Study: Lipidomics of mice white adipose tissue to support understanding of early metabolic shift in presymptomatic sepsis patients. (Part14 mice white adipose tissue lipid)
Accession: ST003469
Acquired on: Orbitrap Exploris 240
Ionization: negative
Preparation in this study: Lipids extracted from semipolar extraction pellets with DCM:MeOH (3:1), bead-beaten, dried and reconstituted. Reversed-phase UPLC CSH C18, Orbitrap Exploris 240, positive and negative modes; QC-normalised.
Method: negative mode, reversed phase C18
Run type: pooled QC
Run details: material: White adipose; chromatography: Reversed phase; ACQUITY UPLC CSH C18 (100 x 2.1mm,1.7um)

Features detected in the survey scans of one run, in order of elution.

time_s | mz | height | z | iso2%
645 | 875.145 | 2.4e6 | 1 | 74
645 | 803.104 | 1.7e6 | 1 | 65
646 | 971.190 | 3.9e5 | 1 | -
646 | 1080.190 | 3.8e5 | - | -
646 | 1003.168 | 3.5e5 | 1 | -
648 | 1129.175 | 5.1e5 | 1 | -
648 | 1147.092 | 4.6e5 | - | -
648 | 1149.090 | 3.1e5 | 1 | -
648 | 584.526 | 6.3e5 | 1 | 12
650 | 1138.063 | 4.7e5 | 1 | 75
650 | 1136.063 | 3.6e5 | 1 | -
650 | 1148.090 | 4.9e5 | - | -
651 | 788.581 | 5.0e5 | 1 | -
659 | 743.139 | 3.4e6 | 1 | 58
659 | 891.176 | 2.1e6 | - | -
659 | 892.177 | 1.9e6 | - | -
659 | 801.126 | 1.6e6 | 1 | 59
659 | 1131.133 | 2.7e6 | 1 | 105
660 | 705.512 | 1.3e6 | 1 | 14
660 | 786.369 | 8.8e5 | 1 | -
660 | 777.473 | 6.4e5 | 1 | 15
660 | 935.111 | 5.3e5 | - | -
660 | 1088.127 | 5.3e5 | - | -
660 | 221.025 | 3.6e5 | - | -
661 | 955.121 | 3.0e6 | - | -
661 | 957.119 | 9.2e5 | 1 | 23
661 | 1136.131 | 5.7e5 | 1 | -
661 | 764.581 | 4.0e5 | 1 | -
661 | 1015.087 | 3.1e5 | 1 | 34
661 | 936.112 | 5.7e5 | 1 | -
661 | 1199.120 | 4.7e5 | 1 | -
661 | 872.496 | 3.8e5 | 1 | -
661 | 1178.176 | 3.6e5 | - | -
661 | 704.515 | 3.2e5 | - | -
662 | 877.214 | 6.1e5 | 1 | 69
663 | 956.120 | 1.9e6 | - | -
663 | 1175.177 | 4.6e5 | - | -
663 | 780.336 | 3.8e5 | 1 | -
663 | 206.973 | 2.2e6 | - | -
663 | 1139.154 | 1.2e6 | 1 | 94
663 | 776.341 | 1.1e6 | 1 | 93
663 | 1087.128 | 9.3e5 | 1 | -
663 | 818.591 | 5.9e5 | 1 | 16
663 | 856.607 | 5.8e5 | 1 | -
663 | 788.367 | 5.4e5 | - | -
663 | 1177.177 | 4.6e5 | - | -
663 | 1191.100 | 3.3e5 | 1 | -
664 | 1063.136 | 6.5e5 | - | -
664 | 810.526 | 5.2e5 | 1 | 16
664 | 1061.138 | 4.8e5 | - | -
664 | 256.955 | 4.0e5 | - | -
665 | 210.950 | 4.4e5 | - | -
666 | 1062.138 | 5.1e5 | - | -
666 | 1064.136 | 4.7e5 | 1 | 32
667 | 1088.160 | 6.9e5 | 1 | 94
667 | 750.544 | 2.2e6 | 1 | 14
668 | 775.547 | 7.4e5 | - | -
668 | 1160.055 | 3.4e5 | 1 | -
669 | 1162.054 | 4.5e5 | 1 | 51
670 | 774.544 | 1.5e6 | - | -
670 | 983.205 | 7.3e5 | 1 | 99
674 | 1207.061 | 5.2e5 | - | -
674 | 1187.135 | 5.1e5 | - | -
676 | 1198.030 | 1.0e6 | 1 | 66
676 | 1196.031 | 7.6e5 | 1 | -
676 | 1208.059 | 5.8e5 | 1 | 61
676 | 1206.061 | 5.2e5 | - | -
676 | 1188.137 | 4.9e5 | 1 | 65
685 | 1071.169 | 2.3e6 | 1 | 95
687 | 1083.131 | 3.1e5 | - | -
687 | 1000.073 | 1.1e6 | - | -
687 | 1006.105 | 1.0e6 | 1 | 64
687 | 1010.130 | 6.5e5 | - | -
687 | 976.019 | 4.5e5 | - | -
687 | 1020.155 | 3.1e5 | 1 | 55
688 | 1013.131 | 4.4e5 | 1 | 32
688 | 1080.142 | 4.3e5 | 1 | 99
688 | 1070.114 | 3.8e5 | - | -
688 | 1072.103 | 3.5e5 | 1 | -
689 | 996.077 | 2.6e6 | 1 | 101
689 | 789.144 | 3.9e5 | 1 | 60
689 | 674.513 | 3.3e5 | 1 | -
689 | 986.048 | 2.7e6 | 1 | -
689 | 999.076 | 1.7e6 | - | -
689 | 862.184 | 8.5e5 | 1 | 47
689 | 1011.131 | 5.5e5 | - | -
689 | 1001.071 | 5.0e5 | - | -
690 | 977.152 | 2.3e6 | 1 | 71
690 | 815.178 | 8.5e5 | 1 | 63
690 | 1012.129 | 6.8e5 | - | -
690 | 1002.095 | 3.2e5 | 1 | -
691 | 861.183 | 1.1e6 | - | -
691 | 978.018 | 7.0e5 | 1 | 75
691 | 949.159 | 5.3e5 | 1 | 79
691 | 977.020 | 3.9e5 | - | -
705 | 1152.026 | 4.1e5 | 1 | 70
705 | 1063.136 | 3.3e5 | 1 | 52
706 | 1139.153 | 4.7e5 | 1 | 95
706 | 1162.055 | 3.5e5 | 1 | 55
707 | 219.845 | 5.4e5 | - | -
707 | 1131.131 | 4.3e5 | 1 | 91
708 | 955.121 | 6.1e5 | 1 | -
708 | 205.840 | 3.7e5 | - | -
710 | 953.121 | 7.3e5 | - | -
710 | 954.122 | 7.1e5 | - | -
710 | 1029.158 | 1.7e6 | 1 | 19
710 | 844.607 | 4.6e5 | 1 | 15
711 | 1187.136 | 3.1e5 | 1 | 96
712 | 1088.158 | 3.0e5 | - | -
712 | 1028.160 | 2.7e6 | - | -
713 | 1196.031 | 5.1e5 | 1 | -
713 | 1206.059 | 4.3e5 | 1 | 109
714 | 1198.029 | 8.3e5 | 1 | 62
714 | 768.555 | 4.5e5 | 1 | 15
715 | 1071.168 | 5.1e5 | 1 | -
719 | 1117.211 | 6.9e5 | 1 | 42
719 | 1115.212 | 6.1e5 | - | -
720 | 1161.218 | 3.7e5 | 1 | 107
720 | 1252.104 | 3.7e5 | 1 | 58
720 | 1229.204 | 4.2e5 | 1 | -
720 | 1242.074 | 3.2e5 | 1 | 66
721 | 1116.213 | 6.4e5 | - | -
722 | 1146.101 | 4.1e5 | 1 | -
723 | 221.842 | 3.6e5 | - | -
724 | 1057.224 | 7.5e5 | 1 | 100
724 | 1171.216 | 4.0e5 | 1 | 88
724 | 818.531 | 3.5e5 | - | -
724 | 817.157 | 3.2e5 | 1 | 66
729 | 1082.192 | 9.3e5 | 1 | 27
729 | 1142.059 | 3.3e5 | - | -
730 | 1101.090 | 1.9e6 | - | -
730 | 894.156 | 1.8e6 | - | -
730 | 1029.192 | 1.5e6 | - | -
730 | 1001.171 | 1.3e6 | 1 | -
730 | 877.138 | 6.6e5 | 1 | -
730 | 803.104 | 5.6e5 | 1 | 61
730 | 897.152 | 4.8e5 | 1 | -
730 | 1110.122 | 9.7e5 | 1 | 86
730 | 1099.176 | 3.6e5 | 1 | -
731 | 803.628 | 8.3e5 | 1 | -
731 | 726.544 | 5.3e5 | 1 | -
731 | 776.559 | 3.4e5 | - | -
732 | 965.195 | 3.1e6 | 1 | 82
732 | 1102.088 | 2.4e6 | 1 | 50
732 | 893.155 | 2.2e6 | - | -
732 | 1100.090 | 2.0e6 | - | -
732 | 1079.188 | 1.7e6 | 1 | 88
732 | 895.154 | 1.6e6 | 1 | -
732 | 1030.190 | 1.5e6 | 1 | 39
732 | 1003.170 | 1.5e6 | 1 | 48
732 | 1127.169 | 1.4e6 | 1 | 81
732 | 1092.058 | 1.3e6 | 1 | 66
732 | 1136.065 | 1.1e6 | 1 | -
732 | 875.145 | 8.4e5 | 1 | -
732 | 1128.038 | 5.5e5 | 1 | 73
732 | 1101.173 | 4.2e5 | 1 | 38
732 | 1126.034 | 3.3e5 | 1 | -
732 | 1138.064 | 1.6e6 | 1 | 58
732 | 1090.060 | 8.5e5 | 1 | -
732 | 1073.103 | 3.3e5 | 1 | -
733 | 956.122 | 3.8e5 | 1 | -
734 | 1070.110 | 4.6e5 | - | -
735 | 1072.106 | 4.0e5 | - | -
735 | 1062.066 | 3.9e5 | 1 | -
735 | 215.868 | 3.9e5 | - | -
738 | 1208.058 | 3.9e5 | 1 | 53
739 | 1198.028 | 6.7e5 | 1 | 67
739 | 1030.162 | 7.6e5 | 1 | -
739 | 806.591 | 7.0e5 | 1 | 15
739 | 1196.030 | 4.3e5 | 1 | -
739 | 1165.215 | 3.5e5 | 1 | -
740 | 1161.218 | 7.9e5 | 1 | 104
740 | 1118.210 | 5.8e5 | - | -
740 | 1230.206 | 5.7e5 | - | -
741 | 1115.212 | 7.5e5 | 1 | -
741 | 207.837 | 4.2e5 | - | -
741 | 1242.075 | 6.7e5 | 1 | -
742 | 1153.187 | 4.2e5 | 1 | 68
743 | 1117.211 | 8.2e5 | - | -
743 | 1231.199 | 6.9e5 | 1 | 65
743 | 1252.104 | 6.6e5 | 1 | 56
743 | 1119.209 | 3.5e5 | - | -
743 | 1229.204 | 4.8e5 | - | -
743 | 1250.105 | 4.4e5 | 1 | -
743 | 1240.076 | 4.1e5 | 1 | -
753 | 1040.090 | 4.2e5 | 1 | -
753 | 1049.122 | 1.3e6 | - | -
753 | 1034.097 | 1.1e6 | - | -
755 | 1054.155 | 3.4e6 | 1 | 107
755 | 1044.126 | 3.2e6 | 1 | -
755 | 1064.187 | 2.0e6 | - | -
755 | 1036.095 | 1.7e6 | 1 | 61
755 | 1050.121 | 7.5e5 | 1 | -
755 | 1070.207 | 3.5e5 | - | -
756 | 1104.140 | 4.1e5 | 1 | -
756 | 1035.098 | 8.8e5 | - | -
756 | 963.269 | 7.2e5 | 1 | 64
756 | 726.544 | 6.5e5 | 1 | -
756 | 1131.132 | 5.3e5 | 1 | 96
756 | 1078.236 | 3.1e5 | 1 | 73
756 | 956.122 | 3.1e5 | 1 | 25
758 | 1040.229 | 6.2e5 | 1 | -
758 | 1063.134 | 4.4e5 | - | -
758 | 1065.187 | 1.9e6 | 1 | 44
758 | 1007.235 | 5.2e5 | 1 | -
758 | 1060.156 | 3.6e5 | - | -
759 | 1061.140 | 4.3e5 | - | -
759 | 1106.138 | 3.9e5 | 1 | 49
760 | 1069.204 | 3.4e5 | - | -
760 | 1039.229 | 1.2e6 | - | -
760 | 1140.154 | 5.6e5 | - | -
760 | 900.594 | 5.5e5 | 1 | -
760 | 1009.234 | 4.4e5 | - | -
760 | 935.112 | 3.5e5 | - | -
761 | 855.659 | 8.3e5 | 1 | -
761 | 1143.141 | 3.3e5 | - | -
762 | 834.613 | 8.5e5 | 1 | 5
762 | 1088.149 | 3.5e5 | 1 | -
763 | 1052.171 | 4.1e5 | - | -
764 | 833.610 | 3.1e6 | - | -
764 | 962.564 | 3.1e5 | - | -
764 | 829.644 | 3.2e5 | 1 | 20
765 | 1053.167 | 4.7e5 | - | -
766 | 1051.176 | 3.9e5 | - | -
766 | 1070.094 | 3.1e5 | 1 | -
767 | 1062.066 | 4.6e5 | 1 | 47
768 | 1072.095 | 3.8e5 | 1 | 56
768 | 1061.069 | 3.3e5 | - | -
769 | 1086.162 | 3.7e5 | - | -
769 | 898.152 | 3.3e5 | - | -
770 | 1097.052 | 4.6e5 | - | -
771 | 1098.096 | 3.3e5 | 1 | -
771 | 1090.060 | 2.8e6 | 1 | -
771 | 1007.167 | 8.0e5 | 1 | 28
772 | 1018.196 | 3.9e5 | 1 | -
772 | 1024.178 | 3.5e5 | - | -
774 | 1006.168 | 1.2e6 | - | -
775 | 219.845 | 4.8e5 | - | -
776 | 794.570 | 7.6e5 | 1 | 17
779 | 752.340 | 4.6e5 | 1 | 88
779 | 221.842 | 3.2e5 | - | -
782 | 1312.070 | 4.0e5 | - | -
783 | 1057.224 | 7.5e5 | 1 | 102
783 | 610.542 | 4.3e5 | 1 | -
783 | 1107.092 | 3.8e5 | - | -
783 | 1214.153 | 3.5e5 | - | -
784 | 1055.092 | 6.2e5 | 1 | 106
784 | 1139.068 | 4.2e5 | 1 | 35
784 | 1126.170 | 3.4e5 | - | -
784 | 1030.189 | 3.5e6 | 1 | 35
784 | 1110.118 | 2.4e6 | 1 | 88
785 | 1152.019 | 1.0e6 | 1 | 76
785 | 1037.194 | 6.2e5 | 1 | 83
785 | 1127.172 | 4.7e5 | 1 | 51
785 | 1136.066 | 4.0e5 | 1 | -
785 | 1242.073 | 3.1e5 | 1 | 83
785 | 1173.083 | 3.1e5 | - | -
786 | 1162.052 | 1.3e6 | 1 | 59
786 | 1150.021 | 8.0e5 | 1 | -
786 | 881.140 | 5.7e5 | 1 | -
786 | 1138.065 | 5.1e5 | - | -
786 | 1061.139 | 2.1e6 | 1 | -
786 | 1090.156 | 1.1e6 | 1 | 32
786 | 1160.052 | 1.0e6 | 1 | -
786 | 1170.083 | 5.1e5 | 1 | 85
786 | 921.150 | 4.7e5 | - | -
786 | 1250.101 | 4.2e5 | 1 | 107
786 | 923.149 | 3.8e5 | 1 | -
786 | 898.151 | 3.8e5 | - | -
787 | 1063.137 | 2.4e6 | 1 | 56
787 | 1078.164 | 6.9e5 | - | -
787 | 1130.264 | 4.1e5 | 1 | 71
788 | 1139.153 | 3.2e6 | 1 | 108
788 | 1191.095 | 8.8e5 | 1 | -
788 | 235.926 | 6.3e5 | - | -
788 | 762.370 | 6.1e5 | 1 | 76
788 | 1151.187 | 5.8e5 | 1 | -
788 | 754.338 | 5.8e5 | - | -
788 | 752.340 | 5.6e5 | - | -
788 | 858.622 | 3.6e5 | - | -
788 | 1025.266 | 3.6e5 | - | -
788 | 310.931 | 3.1e5 | - | -
789 | 1235.143 | 3.2e6 | 1 | -
789 | 1229.204 | 1.4e6 | 1 | -
789 | 1145.090 | 1.4e6 | 1 | -
789 | 1291.170 | 1.1e6 | - | -
789 | 1097.204 | 8.5e5 | - | -
789 | 681.512 | 7.9e5 | 1 | -
789 | 1181.190 | 6.9e5 | 1 | -
789 | 1217.134 | 6.5e5 | 1 | -
789 | 1293.170 | 6.2e5 | 1 | -
789 | 1088.220 | 6.1e5 | - | -
789 | 249.978 | 5.7e5 | - | -
789 | 1226.180 | 4.9e5 | - | -
789 | 1349.137 | 4.6e5 | 1 | 85
789 | 1026.243 | 4.6e5 | - | -
789 | 461.116 | 4.6e5 | 1 | -
789 | 952.233 | 4.5e5 | - | -
789 | 951.233 | 4.5e5 | - | -
789 | 371.066 | 4.1e5 | - | -
789 | 939.107 | 4.0e5 | - | -
789 | 1211.158 | 3.7e5 | 1 | -
789 | 339.200 | 3.3e5 | - | -
790 | 1147.092 | 1.7e6 | 1 | 45
790 | 683.172 | 1.2e6 | - | -
790 | 1219.134 | 9.4e5 | - | -
790 | 684.173 | 8.4e5 | - | -
790 | 953.231 | 4.6e5 | - | -
790 | 1042.193 | 4.5e5 | - | -
790 | 952.144 | 4.0e5 | - | -
790 | 951.150 | 3.8e5 | - | -
790 | 685.169 | 6.2e5 | - | -
790 | 1056.047 | 5.2e5 | - | -
791 | 1217.113 | 9.1e5 | - | -
791 | 1133.133 | 8.3e5 | - | -
791 | 729.177 | 6.2e5 | - | -
792 | 1181.120 | 3.2e6 | 1 | 50
792 | 1185.121 | 7.1e5 | - | -
792 | 288.936 | 5.4e5 | - | -
792 | 953.121 | 3.0e6 | - | -
792 | 298.047 | 3.0e6 | - | -
792 | 1125.269 | 2.5e6 | 1 | 105
792 | 299.044 | 2.5e6 | - | -
792 | 1153.192 | 2.3e6 | 1 | 81
792 | 203.074 | 2.2e6 | - | -
792 | 1098.203 | 2.0e6 | - | -
792 | 877.212 | 1.7e6 | 1 | 79
792 | 1143.157 | 1.7e6 | 1 | 100
792 | 201.071 | 1.4e6 | - | -
792 | 274.822 | 1.2e6 | - | -
792 | 275.322 | 1.0e6 | - | -
792 | 1196.164 | 9.3e5 | - | -
792 | 227.495 | 8.6e5 | - | -
792 | 801.126 | 8.0e5 | - | -
793 | 981.117 | 2.5e6 | 1 | 96
793 | 803.196 | 2.4e6 | 1 | 82
793 | 1045.173 | 1.5e6 | 1 | -
793 | 1044.176 | 1.3e6 | - | -
793 | 891.177 | 1.2e6 | 1 | -
793 | 275.072 | 1.1e6 | - | -
793 | 1197.156 | 1.1e6 | - | -
793 | 1043.183 | 1.1e6 | - | -
793 | 1282.152 | 9.0e5 | - | -
793 | 802.126 | 8.2e5 | - | -
793 | 242.943 | 8.1e5 | - | -
793 | 713.059 | 7.9e5 | - | -
793 | 954.122 | 3.4e6 | 1 | 67
793 | 1180.124 | 2.2e6 | - | -
793 | 227.493 | 9.8e5 | - | -
793 | 1227.156 | 9.1e5 | - | -
794 | 922.151 | 1.4e6 | 1 | -
794 | 1283.148 | 1.3e6 | 1 | -
794 | 325.184 | 6.9e5 | - | -
795 | 812.542 | 1.9e6 | 1 | -
795 | 1078.165 | 1.1e6 | - | -
795 | 880.529 | 7.3e5 | - | -
795 | 858.623 | 6.3e5 | - | -
795 | 752.559 | 5.3e5 | - | -
795 | 1221.186 | 3.0e6 | 1 | -
795 | 1014.090 | 6.5e5 | - | -
796 | 1190.157 | 3.1e6 | 1 | 55
796 | 1188.159 | 2.7e6 | 1 | -
796 | 995.075 | 1.1e6 | 1 | 110
796 | 898.152 | 8.1e5 | - | -
796 | 371.065 | 6.0e5 | - | -
796 | 1025.267 | 5.9e5 | - | -
796 | 707.528 | 5.9e5 | - | -
796 | 1220.126 | 4.6e5 | - | -
796 | 445.085 | 4.4e5 | - | -
797 | 1289.171 | 1.4e6 | 1 | 109
797 | 1040.215 | 8.6e5 | - | -
797 | 770.570 | 6.4e5 | 1 | -
797 | 1013.090 | 5.3e5 | - | -
797 | 1223.184 | 3.2e6 | 1 | -
797 | 949.163 | 1.7e6 | - | -
797 | 950.164 | 1.6e6 | - | -
797 | 1160.163 | 8.8e5 | - | -
797 | 981.224 | 4.4e5 | 1 | -
797 | 1208.260 | 3.5e5 | - | -
797 | 669.119 | 3.2e5 | - | -
798 | 1057.225 | 1.2e6 | 1 | 80
798 | 1212.157 | 8.1e5 | - | -
798 | 1324.305 | 4.9e5 | - | -
798 | 1368.183 | 3.8e5 | 1 | -
798 | 844.662 | 3.6e5 | - | -
799 | 951.160 | 1.6e6 | 1 | -
799 | 1292.170 | 1.3e6 | 1 | 58
799 | 1039.213 | 7.9e5 | - | -
799 | 1007.166 | 6.1e5 | - | -
799 | 1203.277 | 3.2e5 | 1 | -
799 | 1041.200 | 1.1e6 | 1 | -
799 | 817.644 | 9.1e5 | 1 | -
799 | 1033.187 | 8.1e5 | 1 | -
799 | 1205.271 | 4.4e5 | - | -
799 | 1303.202 | 3.2e5 | 1 | -
800 | 1069.097 | 4.4e5 | 1 | -
801 | 1133.228 | 5.9e5 | 1 | 84
801 | 1213.154 | 1.1e6 | - | -
802 | 1239.169 | 8.4e5 | - | -
802 | 1252.103 | 7.3e5 | 1 | 64
